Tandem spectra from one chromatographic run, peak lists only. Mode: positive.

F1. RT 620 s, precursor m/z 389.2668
BEGIN PEAKS
138.8217 | 77.2
147.1024 | 79.0
163.0720 | 70.2
185.8824 | 70.2
191.1097 | 77.2
217.1150 | 79.0
227.2788 | 93.0
238.1171 | 70.2
261.1393 | 70.2
275.1625 | 77.2
277.1073 | 73.7
286.8225 | 98.3
319.2124 | 80.7
323.1611 | 73.7
329.2036 | 70.2
344.1836 | 75.4
387.2574 | 100.0
387.2839 | 70.2
END PEAKS

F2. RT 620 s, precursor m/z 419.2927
BEGIN PEAKS
123.0419 | 38.7
153.0565 | 41.5
159.0985 | 61.3
177.1519 | 43.4
233.1129 | 46.2
235.1014 | 49.1
287.0956 | 43.4
321.1462 | 40.6
331.2978 | 40.6
336.1810 | 47.2
349.2795 | 39.6
363.3033 | 45.3
373.2031 | 40.6
384.9601 | 41.5
401.2009 | 43.4
417.2229 | 74.5
417.2705 | 56.6
417.3777 | 100.0
END PEAKS

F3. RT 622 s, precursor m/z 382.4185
BEGIN PEAKS
101.1075 | 5.5
110.0988 | 7.6
116.0540 | 5.4
119.0817 | 5.7
123.0807 | 5.8
137.1297 | 6.6
138.0597 | 8.2
140.1397 | 5.5
151.1068 | 6.4
151.9595 | 6.9
158.1514 | 100.0
159.1521 | 11.6
172.1692 | 6.5
180.1091 | 7.1
207.1340 | 7.1
282.1783 | 7.2
293.1796 | 6.9
342.2130 | 7.4
END PEAKS

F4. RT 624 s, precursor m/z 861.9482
BEGIN PEAKS
213.1060 | 7.1
307.2209 | 6.4
382.4009 | 100.0
383.4018 | 30.1
384.4051 | 18.8
466.5305 | 11.8
480.5439 | 38.2
481.5581 | 8.1
494.5614 | 25.2
495.5684 | 16.3
496.5742 | 7.3
669.4520 | 6.6
712.1014 | 6.4
797.4850 | 8.0
799.5309 | 29.8
821.5106 | 9.4
859.5331 | 8.6
859.6005 | 6.7
END PEAKS

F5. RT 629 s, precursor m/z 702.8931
BEGIN PEAKS
126.8435 | 9.6
149.0156 | 10.2
158.9615 | 15.2
216.9185 | 9.1
226.9504 | 100.0
294.9412 | 19.3
352.8990 | 10.4
362.9256 | 23.7
430.9055 | 17.8
463.3080 | 8.9
494.5761 | 13.7
495.5688 | 9.6
555.4915 | 11.3
574.7982 | 10.4
599.3783 | 9.1
699.4937 | 12.4
699.6371 | 8.9
700.4687 | 13.0
END PEAKS

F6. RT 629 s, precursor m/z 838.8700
BEGIN PEAKS
226.1997 | 15.4
226.9498 | 37.1
232.2171 | 19.2
243.9415 | 14.6
312.1867 | 13.5
362.9218 | 35.7
430.9086 | 100.0
439.3045 | 14.0
494.5652 | 50.8
495.5669 | 24.5
496.5735 | 17.9
498.8967 | 17.3
502.9420 | 13.2
566.8878 | 18.7
669.5992 | 13.5
835.5481 | 14.0
835.5585 | 20.3
836.5267 | 18.1
END PEAKS

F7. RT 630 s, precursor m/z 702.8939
BEGIN PEAKS
117.0880 | 9.4
226.9491 | 100.0
294.9387 | 11.5
349.1674 | 10.9
362.9276 | 19.1
363.9290 | 12.4
375.2277 | 9.4
464.5017 | 9.6
493.3596 | 12.8
494.5562 | 25.6
495.5624 | 10.6
517.3625 | 9.4
523.2646 | 10.9
547.3657 | 10.0
641.5543 | 12.8
699.5677 | 11.3
699.6263 | 14.8
700.5830 | 17.4
END PEAKS

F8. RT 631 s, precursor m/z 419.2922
BEGIN PEAKS
137.0589 | 75.0
158.9627 | 100.0
172.1123 | 60.0
196.2112 | 55.0
200.1366 | 56.3
216.9211 | 78.8
217.0677 | 53.7
235.1316 | 56.3
236.1367 | 55.0
249.1226 | 61.3
290.1824 | 55.0
303.0775 | 57.5
305.2609 | 76.2
305.8176 | 55.0
329.1886 | 58.7
359.2182 | 65.0
361.1587 | 57.5
417.2449 | 78.8
END PEAKS

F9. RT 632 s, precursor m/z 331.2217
BEGIN PEAKS
111.0392 | 70.2
119.0868 | 68.4
132.9821 | 56.1
163.1129 | 68.4
187.0813 | 78.9
193.1183 | 73.7
212.1148 | 71.9
233.0980 | 54.4
254.1497 | 45.6
273.1725 | 59.7
276.1179 | 61.4
284.1729 | 78.9
284.9350 | 43.9
302.2163 | 100.0
313.2032 | 73.7
314.1974 | 89.5
329.1391 | 71.9
329.1985 | 63.2
END PEAKS

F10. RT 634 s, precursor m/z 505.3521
BEGIN PEAKS
137.0585 | 43.5
192.1131 | 35.9
210.0850 | 35.9
235.0990 | 38.6
269.1905 | 44.8
284.9522 | 40.0
293.1784 | 35.9
318.2254 | 35.9
333.2797 | 59.4
389.2452 | 35.9
431.2718 | 35.2
432.7642 | 41.4
437.2309 | 37.9
443.2863 | 42.8
474.3486 | 35.2
503.3045 | 100.0
503.3949 | 71.7
503.4758 | 46.9
END PEAKS

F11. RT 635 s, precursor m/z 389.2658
BEGIN PEAKS
115.0748 | 36.7
145.0963 | 33.9
165.8596 | 33.9
177.0516 | 42.2
177.0860 | 33.0
184.8882 | 34.9
185.8366 | 41.3
191.0661 | 34.9
206.1970 | 36.7
249.1423 | 33.9
287.1434 | 33.9
313.1717 | 34.9
315.1897 | 41.3
329.1877 | 55.0
341.1889 | 34.9
343.1954 | 40.3
373.2305 | 34.9
387.2400 | 100.0
END PEAKS

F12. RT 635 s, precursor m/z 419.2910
BEGIN PEAKS
116.0527 | 54.1
140.9571 | 48.0
165.1299 | 49.0
174.1189 | 54.1
203.0367 | 43.9
205.0838 | 45.9
207.0921 | 51.0
208.1393 | 43.9
209.0706 | 68.3
263.1248 | 52.0
263.1668 | 54.1
266.1457 | 44.9
277.1708 | 46.9
297.2785 | 43.9
359.2289 | 48.0
361.2446 | 45.9
371.2336 | 42.9
417.2551 | 100.0
END PEAKS

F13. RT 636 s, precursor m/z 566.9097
BEGIN PEAKS
123.1410 | 7.2
153.1255 | 7.2
158.9642 | 22.9
226.9505 | 100.0
226.9789 | 7.2
271.0709 | 7.5
279.1513 | 7.8
282.3123 | 16.1
294.9389 | 9.8
322.1638 | 8.5
510.5144 | 7.8
520.5801 | 62.8
521.5855 | 13.7
563.3868 | 13.9
564.3815 | 17.1
565.2889 | 8.6
565.3427 | 14.8
565.3853 | 13.7
END PEAKS

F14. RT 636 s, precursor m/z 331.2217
BEGIN PEAKS
181.0837 | 73.1
184.1093 | 73.1
185.1181 | 84.6
186.0942 | 48.1
191.1264 | 84.6
193.1569 | 92.3
197.0853 | 88.5
198.9843 | 76.9
209.1596 | 57.7
227.0539 | 75.0
240.2720 | 100.0
261.0622 | 19.2
263.1245 | 55.8
273.1755 | 92.3
275.1231 | 61.5
286.1557 | 50.0
319.6786 | 73.1
329.1858 | 57.7
END PEAKS

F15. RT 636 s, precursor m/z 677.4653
BEGIN PEAKS
117.0895 | 61.2
125.1079 | 53.0
170.0820 | 57.7
175.1313 | 100.0
218.1252 | 53.0
223.0916 | 58.8
226.9528 | 91.8
253.1826 | 54.1
269.2160 | 56.5
273.1952 | 53.0
354.8967 | 53.0
440.4757 | 67.1
541.3256 | 54.1
628.5671 | 56.5
673.4425 | 56.5
674.3984 | 58.8
674.4642 | 73.0
675.5377 | 76.5
END PEAKS

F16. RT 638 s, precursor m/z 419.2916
BEGIN PEAKS
102.0914 | 50.0
122.0967 | 44.1
189.0524 | 41.2
201.1611 | 56.9
215.9911 | 47.1
247.1017 | 50.0
251.0880 | 46.1
263.1672 | 51.0
297.8901 | 41.2
317.2040 | 40.2
321.2508 | 38.2
356.2601 | 38.2
360.6766 | 42.2
371.2384 | 59.8
400.1908 | 39.2
401.2825 | 42.2
417.2433 | 42.2
417.2987 | 100.0
END PEAKS

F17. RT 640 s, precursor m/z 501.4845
BEGIN PEAKS
132.9867 | 33.3
147.0833 | 35.3
149.0985 | 27.5
158.9639 | 86.3
163.0316 | 30.7
193.0853 | 32.0
226.9530 | 75.8
252.8757 | 30.7
313.1751 | 29.4
318.3138 | 28.8
331.1860 | 52.3
432.2587 | 28.8
443.2450 | 36.6
463.1829 | 29.4
498.5704 | 100.0
499.2650 | 58.2
499.3822 | 39.9
499.4440 | 58.2
END PEAKS

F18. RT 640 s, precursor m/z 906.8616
BEGIN PEAKS
70.9114 | 23.9
158.9657 | 21.1
226.9503 | 62.7
257.0804 | 21.1
294.9308 | 18.6
302.9642 | 23.5
326.0770 | 19.8
341.2622 | 23.5
362.9261 | 100.0
383.1898 | 19.8
430.9128 | 54.2
494.5659 | 86.6
495.5670 | 59.5
498.9039 | 40.1
499.9079 | 21.1
523.5997 | 28.7
566.9079 | 40.1
634.8707 | 31.2
END PEAKS

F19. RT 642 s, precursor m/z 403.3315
BEGIN PEAKS
115.0980 | 74.1
121.0647 | 92.6
158.1283 | 75.9
161.0499 | 85.2
177.0935 | 83.3
186.0913 | 83.3
215.0289 | 75.9
251.0901 | 96.3
251.1595 | 100.0
271.1918 | 98.1
280.2336 | 83.3
307.1413 | 94.4
307.1515 | 75.9
317.2180 | 88.9
332.2220 | 81.5
345.2292 | 75.9
346.1694 | 79.6
387.2333 | 77.8
END PEAKS

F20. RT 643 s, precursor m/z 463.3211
BEGIN PEAKS
89.8899 | 43.8
111.0787 | 47.6
165.1600 | 45.7
198.0836 | 41.9
221.2221 | 42.8
242.2740 | 45.7
248.1434 | 44.7
249.1808 | 44.7
261.7052 | 41.9
275.1324 | 47.6
293.1635 | 44.7
339.2272 | 51.4
389.2540 | 50.5
393.2023 | 43.8
395.2984 | 44.7
434.4243 | 50.5
444.3494 | 42.8
461.2623 | 100.0
END PEAKS

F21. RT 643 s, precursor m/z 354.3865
BEGIN PEAKS
107.0855 | 62.9
110.1033 | 59.7
114.1284 | 58.1
123.1164 | 75.8
124.1100 | 72.6
149.1248 | 64.5
150.0644 | 100.0
150.0912 | 71.0
161.1281 | 62.9
173.0536 | 69.3
185.1095 | 62.9
194.0870 | 61.3
195.1143 | 75.8
216.9211 | 58.1
217.0824 | 74.2
220.1488 | 85.5
308.3183 | 58.1
341.3825 | 56.4
END PEAKS

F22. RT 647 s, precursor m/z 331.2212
BEGIN PEAKS
110.1055 | 100.0
122.1028 | 73.7
184.1037 | 75.5
184.9093 | 66.7
185.1367 | 57.9
187.8821 | 54.4
191.1123 | 70.2
215.1222 | 57.9
233.1157 | 59.7
241.2709 | 63.2
243.0625 | 94.7
273.2145 | 75.5
284.2930 | 50.9
289.1596 | 84.2
299.1509 | 45.6
302.1464 | 59.7
315.7509 | 96.5
329.1933 | 52.6
END PEAKS

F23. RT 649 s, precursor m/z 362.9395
BEGIN PEAKS
122.0961 | 17.6
128.1445 | 19.2
158.9631 | 94.2
193.0928 | 20.3
207.1290 | 18.8
226.9517 | 37.9
235.0949 | 19.9
263.1916 | 19.2
275.1621 | 18.0
279.1415 | 18.0
304.1677 | 18.4
305.2390 | 20.3
358.9154 | 17.2
360.1948 | 17.6
360.2464 | 17.6
361.1972 | 36.8
361.2303 | 70.1
361.2683 | 100.0
END PEAKS

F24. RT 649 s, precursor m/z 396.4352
BEGIN PEAKS
114.0880 | 11.8
119.0908 | 13.7
121.0931 | 12.1
134.0972 | 13.7
134.9975 | 13.4
158.1532 | 12.7
163.1561 | 16.1
168.1688 | 12.7
172.1675 | 100.0
173.1670 | 24.2
190.9911 | 15.5
191.9716 | 13.4
200.2018 | 13.0
261.0616 | 12.4
364.8978 | 13.4
379.2015 | 16.8
394.2207 | 19.9
394.3643 | 21.7
END PEAKS

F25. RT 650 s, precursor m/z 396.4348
BEGIN PEAKS
95.0920 | 14.1
97.1016 | 10.3
98.0926 | 11.9
100.0778 | 12.4
109.1011 | 10.3
119.0951 | 11.7
123.8817 | 11.7
137.1265 | 10.7
149.1053 | 11.0
151.0706 | 19.8
158.1567 | 10.5
172.1679 | 100.0
173.1702 | 24.8
195.1783 | 11.5
222.1141 | 12.4
323.1426 | 11.0
323.2607 | 16.2
394.3557 | 13.4
END PEAKS

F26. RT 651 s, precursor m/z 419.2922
BEGIN PEAKS
96.0864 | 41.9
123.0369 | 75.2
127.0340 | 35.9
142.0551 | 38.5
151.1514 | 38.5
157.0637 | 36.8
207.1003 | 35.9
254.2758 | 36.8
289.2169 | 58.1
307.1521 | 41.9
319.1905 | 62.4
359.2533 | 41.9
361.2608 | 40.2
371.2288 | 41.9
383.2470 | 41.0
402.2990 | 58.1
417.2617 | 100.0
417.3223 | 36.8
END PEAKS

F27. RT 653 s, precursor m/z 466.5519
BEGIN PEAKS
124.1168 | 71.1
150.0597 | 59.2
175.1416 | 51.3
197.0767 | 54.0
221.1136 | 57.9
252.1067 | 60.6
265.1491 | 84.2
270.3338 | 55.3
277.1502 | 64.5
317.2062 | 64.5
325.1677 | 61.9
331.1491 | 54.0
349.2013 | 52.6
460.4445 | 54.0
463.2967 | 96.1
463.3458 | 100.0
464.3029 | 100.0
464.3607 | 67.2
END PEAKS

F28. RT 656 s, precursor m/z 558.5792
BEGIN PEAKS
122.0300 | 25.6
148.0838 | 30.1
200.9596 | 27.3
205.0972 | 25.6
215.0898 | 38.1
226.9487 | 100.0
277.1299 | 26.7
293.1326 | 38.1
354.2810 | 27.3
411.3137 | 34.1
457.3782 | 26.1
488.4072 | 25.6
498.4075 | 29.0
499.3544 | 31.2
499.4472 | 30.1
526.3420 | 27.3
556.3986 | 42.1
556.4346 | 33.0
END PEAKS

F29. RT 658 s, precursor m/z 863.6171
BEGIN PEAKS
101.1158 | 43.3
180.1015 | 39.7
226.9499 | 73.0
228.9499 | 39.7
264.1675 | 37.8
295.1192 | 43.3
314.1397 | 40.6
327.1728 | 60.4
352.8924 | 39.7
362.9232 | 50.5
364.2743 | 50.5
431.9053 | 45.1
494.5612 | 100.0
495.5554 | 59.5
510.2655 | 45.1
574.5538 | 38.8
860.6061 | 55.9
861.5609 | 92.9
END PEAKS

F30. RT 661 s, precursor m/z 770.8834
BEGIN PEAKS
89.0988 | 19.3
139.0156 | 15.6
158.9635 | 22.3
177.0477 | 15.3
226.9505 | 100.0
267.1005 | 15.6
280.0891 | 15.9
294.9350 | 20.2
330.1342 | 15.3
362.9233 | 82.9
363.9322 | 19.9
369.2934 | 16.2
430.9129 | 80.1
480.3326 | 15.6
494.5627 | 32.4
498.9052 | 22.9
709.5648 | 16.8
767.6912 | 23.2
END PEAKS

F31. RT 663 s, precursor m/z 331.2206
BEGIN PEAKS
119.0810 | 100.0
136.0043 | 65.4
137.0881 | 71.1
157.0826 | 80.7
175.0350 | 92.3
181.1385 | 57.7
184.1133 | 94.2
198.1331 | 100.0
205.0793 | 82.7
217.0991 | 73.1
229.0995 | 69.2
231.1360 | 84.6
240.2798 | 90.4
265.1707 | 59.6
273.1182 | 63.4
275.1746 | 78.8
300.1629 | 50.0
329.1664 | 57.7
END PEAKS

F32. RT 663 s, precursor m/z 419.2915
BEGIN PEAKS
98.9311 | 55.4
118.9703 | 67.5
119.0876 | 57.8
135.1191 | 60.2
158.9610 | 97.6
172.1178 | 61.5
207.1223 | 60.2
209.0690 | 54.2
249.1846 | 65.1
263.1626 | 71.1
293.1375 | 75.9
306.0955 | 56.7
321.2307 | 74.7
357.2540 | 54.2
362.2939 | 59.0
404.7884 | 53.0
417.2447 | 100.0
417.3036 | 59.0
END PEAKS

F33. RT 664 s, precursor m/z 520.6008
BEGIN PEAKS
195.1189 | 63.6
226.9536 | 71.6
249.1846 | 53.4
293.1798 | 57.9
307.1480 | 79.6
319.2184 | 84.1
349.2004 | 92.1
373.1829 | 57.9
377.1846 | 53.4
385.2950 | 59.1
425.1731 | 59.1
453.3224 | 55.7
455.2228 | 60.2
463.3571 | 59.1
517.3914 | 71.6
518.3931 | 100.0
518.4590 | 88.6
518.8353 | 55.7
END PEAKS

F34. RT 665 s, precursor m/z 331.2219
BEGIN PEAKS
127.0771 | 55.1
133.0947 | 26.5
160.1072 | 93.9
174.1321 | 73.5
184.1178 | 75.5
200.9690 | 59.2
214.1199 | 93.9
217.1185 | 85.7
225.1151 | 89.8
229.1405 | 22.4
232.0965 | 69.4
234.1874 | 65.3
240.2693 | 51.0
268.2606 | 71.5
274.1835 | 100.0
290.1260 | 44.9
327.8624 | 40.8
329.1864 | 71.5
END PEAKS

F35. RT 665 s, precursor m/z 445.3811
BEGIN PEAKS
106.9501 | 70.2
107.0489 | 55.3
121.1023 | 43.9
123.0397 | 41.2
153.0470 | 45.6
158.9622 | 100.0
174.0166 | 40.4
188.9886 | 50.0
209.9465 | 48.2
243.9391 | 40.4
305.1336 | 47.4
345.1933 | 42.1
355.2076 | 41.2
356.1846 | 41.2
377.2175 | 42.1
381.2679 | 42.1
400.2382 | 47.4
443.3480 | 79.0
END PEAKS

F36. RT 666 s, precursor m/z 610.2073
BEGIN PEAKS
147.0629 | 27.5
149.0408 | 24.7
167.0547 | 15.1
191.1056 | 15.3
221.0825 | 53.3
226.9524 | 32.4
239.0933 | 36.2
266.9973 | 21.9
268.9887 | 16.6
285.0029 | 24.2
299.0601 | 32.2
355.0669 | 100.0
356.0687 | 43.6
357.0617 | 38.0
419.9941 | 15.3
465.2029 | 14.5
494.5569 | 16.6
608.3876 | 15.6
END PEAKS

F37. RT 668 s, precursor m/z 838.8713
BEGIN PEAKS
158.9601 | 16.5
173.1444 | 17.9
174.9343 | 19.3
185.1338 | 16.5
198.0920 | 16.1
226.9506 | 86.0
272.2052 | 17.9
291.1241 | 15.8
296.9455 | 17.9
321.1706 | 16.1
352.8943 | 15.8
362.9224 | 97.9
364.9329 | 18.6
430.9132 | 100.0
494.5609 | 18.9
498.8977 | 47.4
499.9006 | 15.4
566.8939 | 30.9
END PEAKS

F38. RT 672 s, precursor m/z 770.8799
BEGIN PEAKS
152.9897 | 8.9
158.9646 | 10.9
226.9512 | 100.0
227.1374 | 8.4
235.0950 | 8.9
277.1334 | 9.8
294.9340 | 13.0
354.1614 | 8.2
361.9422 | 9.6
362.9254 | 45.9
364.9359 | 13.7
415.2838 | 9.1
430.9138 | 34.0
432.3402 | 11.0
494.5579 | 10.3
495.5520 | 10.7
556.8547 | 13.0
767.4915 | 9.5
END PEAKS

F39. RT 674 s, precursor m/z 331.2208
BEGIN PEAKS
175.0678 | 96.6
179.1096 | 100.0
185.1151 | 82.5
200.1397 | 57.9
213.1040 | 28.1
219.0901 | 42.1
231.2778 | 49.1
235.0952 | 59.7
240.2779 | 100.0
243.1339 | 36.8
262.0920 | 80.7
273.1422 | 82.5
273.1751 | 89.5
276.1604 | 52.6
283.1466 | 52.6
289.1394 | 57.9
314.7897 | 73.7
315.1854 | 54.4
END PEAKS

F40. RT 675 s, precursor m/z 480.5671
BEGIN PEAKS
123.1234 | 79.6
139.1127 | 81.5
230.2471 | 79.6
237.1324 | 100.0
251.1851 | 83.3
255.1245 | 79.6
256.2567 | 77.8
278.1721 | 83.3
306.0132 | 83.3
321.2321 | 85.2
331.1604 | 81.5
345.1742 | 96.3
349.0306 | 79.6
376.2819 | 83.3
415.1951 | 96.3
418.3278 | 81.5
465.0520 | 85.2
478.2865 | 85.2
END PEAKS

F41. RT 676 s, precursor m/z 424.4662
BEGIN PEAKS
95.0944 | 64.8
123.0772 | 48.9
139.0365 | 63.6
150.1334 | 50.0
161.0126 | 53.4
172.1691 | 100.0
200.1960 | 98.9
228.2376 | 50.0
242.2913 | 58.0
272.2951 | 48.9
277.1047 | 52.3
307.1570 | 59.1
309.1240 | 48.9
341.1744 | 52.3
363.2778 | 47.7
393.3556 | 47.7
422.2087 | 63.6
422.2581 | 48.9
END PEAKS

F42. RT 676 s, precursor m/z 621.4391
BEGIN PEAKS
139.0027 | 20.6
158.9602 | 28.9
179.1022 | 23.4
195.1791 | 22.9
226.9527 | 100.0
249.1708 | 23.8
265.1370 | 21.6
286.3044 | 20.6
307.2581 | 20.6
341.1376 | 21.6
363.2133 | 20.6
371.2343 | 21.6
486.2259 | 20.6
556.3640 | 22.5
619.4037 | 50.4
619.4411 | 21.1
619.4892 | 24.3
619.9009 | 22.9
END PEAKS

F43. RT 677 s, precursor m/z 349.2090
BEGIN PEAKS
123.0794 | 38.6
177.0835 | 51.5
179.0676 | 44.6
198.1293 | 41.6
205.0827 | 36.6
207.0640 | 43.6
238.1576 | 37.6
247.1672 | 42.6
261.1496 | 43.6
273.1070 | 36.6
277.1346 | 37.6
277.1743 | 34.6
283.1877 | 50.5
291.1270 | 36.6
293.1920 | 37.6
319.1564 | 41.6
347.1867 | 100.0
347.3081 | 44.6
END PEAKS

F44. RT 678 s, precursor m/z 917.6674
BEGIN PEAKS
226.0740 | 18.8
226.9489 | 30.1
233.1978 | 22.2
244.9591 | 18.8
362.9323 | 19.3
379.2137 | 26.8
383.1501 | 18.8
384.1325 | 21.3
494.5599 | 100.0
495.5690 | 38.9
496.5734 | 30.1
573.8267 | 26.0
590.6144 | 20.5
664.4384 | 28.9
673.3488 | 21.3
816.7192 | 21.3
889.5511 | 20.5
914.4373 | 23.0
END PEAKS

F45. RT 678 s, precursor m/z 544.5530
BEGIN PEAKS
135.0023 | 54.7
141.1364 | 55.8
213.0605 | 63.9
234.0892 | 59.3
247.2103 | 55.8
279.1818 | 65.1
344.2389 | 52.3
349.2162 | 55.8
361.1743 | 74.4
377.2280 | 59.3
415.2757 | 54.7
467.3679 | 55.8
477.2559 | 58.1
479.2843 | 66.3
542.3350 | 69.7
542.4569 | 100.0
542.5297 | 60.4
542.8311 | 84.9
END PEAKS

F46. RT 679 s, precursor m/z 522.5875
BEGIN PEAKS
226.9518 | 12.1
242.2782 | 11.2
254.2794 | 15.6
270.3098 | 18.8
277.1418 | 13.7
278.1419 | 10.8
292.1561 | 10.8
308.3223 | 11.2
379.1711 | 12.1
401.3209 | 10.8
481.2556 | 13.5
506.5607 | 14.6
507.5368 | 22.0
519.3154 | 11.4
520.3171 | 19.2
520.3611 | 12.1
520.5768 | 82.1
522.5911 | 100.0
END PEAKS

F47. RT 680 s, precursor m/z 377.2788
BEGIN PEAKS
107.9629 | 36.1
116.0460 | 31.9
189.0900 | 31.1
195.1007 | 31.9
208.1474 | 42.8
211.9348 | 54.6
221.1065 | 31.9
233.0824 | 31.1
233.1098 | 31.1
263.1630 | 47.1
277.1404 | 42.0
289.1869 | 34.4
293.8629 | 37.0
319.1448 | 35.3
359.2495 | 37.8
375.2334 | 76.5
375.2444 | 100.0
375.3555 | 31.9
END PEAKS

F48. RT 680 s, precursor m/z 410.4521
BEGIN PEAKS
95.1310 | 31.3
121.0582 | 28.0
123.1188 | 22.5
149.1323 | 24.2
158.1551 | 100.0
164.0749 | 25.3
186.1864 | 24.7
207.1150 | 22.0
227.1257 | 27.5
237.1812 | 23.6
254.2921 | 29.7
258.0383 | 30.2
277.1801 | 28.0
295.1609 | 27.5
297.1544 | 22.0
301.1377 | 27.5
345.2701 | 23.1
391.1831 | 23.1
END PEAKS

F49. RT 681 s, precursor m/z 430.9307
BEGIN PEAKS
90.9775 | 7.4
103.9579 | 7.7
158.9629 | 70.1
159.9771 | 7.7
191.0690 | 8.8
226.7575 | 7.6
226.9517 | 100.0
227.9589 | 8.5
265.1726 | 9.1
275.1599 | 7.6
295.2369 | 8.0
296.8602 | 7.6
333.2288 | 13.0
333.2626 | 7.4
374.2776 | 11.2
428.2566 | 11.2
429.2442 | 14.8
429.2853 | 12.0
END PEAKS

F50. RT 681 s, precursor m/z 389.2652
BEGIN PEAKS
127.1108 | 53.8
175.1079 | 59.0
194.2376 | 62.8
203.1361 | 57.7
205.0896 | 65.4
218.8758 | 57.7
235.1204 | 53.8
237.1175 | 53.8
261.1357 | 59.0
278.1859 | 60.2
290.1802 | 55.1
295.1822 | 55.1
299.1622 | 57.7
303.2248 | 52.5
315.1404 | 53.8
331.1719 | 51.3
375.2332 | 59.0
387.2319 | 100.0
END PEAKS

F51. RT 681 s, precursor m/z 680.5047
BEGIN PEAKS
171.1378 | 36.8
203.0319 | 48.0
215.1697 | 39.2
239.1331 | 45.6
275.1599 | 36.8
289.2215 | 35.2
341.1964 | 39.2
475.3295 | 40.0
481.0172 | 37.6
495.2553 | 43.2
551.3222 | 56.0
593.4202 | 36.8
607.3911 | 100.0
643.4256 | 45.6
650.3964 | 39.2
663.4568 | 97.6
678.4210 | 53.6
678.9921 | 36.8
END PEAKS

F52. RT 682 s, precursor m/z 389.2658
BEGIN PEAKS
69.0480 | 48.1
113.0548 | 66.2
123.0831 | 74.0
146.9812 | 55.8
177.1195 | 63.6
181.0455 | 62.3
190.1171 | 51.9
207.0656 | 49.4
216.0949 | 54.5
261.1348 | 55.8
263.1589 | 55.8
283.1591 | 53.2
305.0970 | 51.9
331.1736 | 51.9
333.1614 | 58.4
387.1864 | 67.5
387.2377 | 100.0
387.2780 | 48.1
END PEAKS

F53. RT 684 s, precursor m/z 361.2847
BEGIN PEAKS
77.0362 | 56.1
133.0224 | 43.9
138.0831 | 46.1
153.0875 | 47.2
158.9651 | 100.0
175.0726 | 41.7
178.9834 | 42.8
180.9861 | 56.1
205.0822 | 41.7
209.0718 | 54.9
226.9498 | 41.7
271.1477 | 59.3
293.1860 | 43.9
303.2044 | 40.6
305.1506 | 37.4
314.2585 | 49.4
359.1929 | 91.2
359.2466 | 48.3
END PEAKS

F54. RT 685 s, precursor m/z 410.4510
BEGIN PEAKS
101.0575 | 6.7
110.0967 | 5.6
114.9972 | 5.3
121.0642 | 5.8
125.0582 | 5.8
158.1517 | 100.0
159.1516 | 15.4
160.1614 | 6.6
183.0620 | 5.9
186.1838 | 24.7
186.2099 | 5.3
204.1941 | 5.6
221.1977 | 7.1
298.3137 | 6.2
363.0702 | 6.4
371.1628 | 5.3
380.8532 | 5.6
392.4215 | 5.5
END PEAKS

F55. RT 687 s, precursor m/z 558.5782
BEGIN PEAKS
119.0820 | 44.5
158.9633 | 64.1
176.0380 | 43.6
195.1059 | 51.3
226.2532 | 41.1
226.9490 | 100.0
253.0995 | 43.6
258.3255 | 41.9
287.3175 | 41.9
320.1190 | 45.3
333.2041 | 54.7
369.2294 | 44.5
498.3719 | 66.7
516.3245 | 59.0
516.4958 | 64.1
555.3945 | 63.2
556.4515 | 47.0
556.6006 | 45.3
END PEAKS

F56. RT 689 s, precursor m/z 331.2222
BEGIN PEAKS
76.9175 | 16.1
92.9629 | 46.4
121.1002 | 71.4
122.0934 | 53.6
123.0806 | 75.0
152.1041 | 46.4
162.9846 | 100.0
163.1524 | 67.9
206.0811 | 62.5
261.1281 | 55.4
272.1943 | 44.7
289.1210 | 50.0
313.1940 | 57.1
329.1871 | 51.8
329.2667 | 55.4
END PEAKS

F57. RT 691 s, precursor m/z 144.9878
BEGIN PEAKS
85.0102 | 13.1
102.8767 | 16.8
103.0524 | 14.6
103.9558 | 38.6
104.9155 | 6.2
105.9537 | 36.1
121.9676 | 100.0
122.0103 | 5.6
122.9674 | 11.2
123.9677 | 37.4
131.0675 | 9.0
131.9616 | 46.4
131.9943 | 8.1
132.9587 | 9.0
133.9594 | 21.2
134.9698 | 9.3
END PEAKS

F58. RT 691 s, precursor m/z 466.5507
BEGIN PEAKS
162.0921 | 52.0
165.0909 | 47.0
177.1304 | 46.0
183.1030 | 45.0
185.1122 | 51.0
205.0831 | 47.0
240.0802 | 46.0
252.0875 | 43.0
260.1941 | 47.0
280.1534 | 44.0
296.3242 | 46.0
396.2844 | 47.0
399.2133 | 47.0
448.3189 | 51.0
463.3030 | 100.0
463.3364 | 44.0
464.2058 | 49.0
464.3058 | 59.0
END PEAKS

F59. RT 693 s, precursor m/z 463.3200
BEGIN PEAKS
123.0454 | 40.9
123.9483 | 42.6
158.9590 | 62.6
171.0585 | 41.7
242.2750 | 45.2
259.1276 | 48.7
261.1390 | 41.7
265.1166 | 40.9
319.2299 | 40.0
337.2143 | 42.6
345.2587 | 41.7
357.3074 | 40.0
359.2580 | 39.1
371.2314 | 66.1
460.3261 | 39.1
461.2135 | 39.1
461.2724 | 100.0
461.3589 | 47.8
END PEAKS

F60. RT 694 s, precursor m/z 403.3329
BEGIN PEAKS
123.0414 | 65.2
129.9852 | 68.1
153.0440 | 58.0
184.1063 | 63.8
205.1158 | 79.7
206.1306 | 60.9
233.1096 | 53.6
263.1272 | 65.2
291.1700 | 76.8
329.0372 | 52.2
331.1764 | 78.3
331.2159 | 100.0
332.2074 | 52.2
345.1699 | 98.6
388.2784 | 60.9
401.2129 | 65.2
401.2603 | 66.6
401.3033 | 68.1
END PEAKS

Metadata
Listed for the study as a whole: Acropora, Porites
Mass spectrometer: maXis
Setting: Flint island
Extract: 70% methanol
Method: maXis qTOF positive mode
Material: coral or algae tissue disc
Transect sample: E
Data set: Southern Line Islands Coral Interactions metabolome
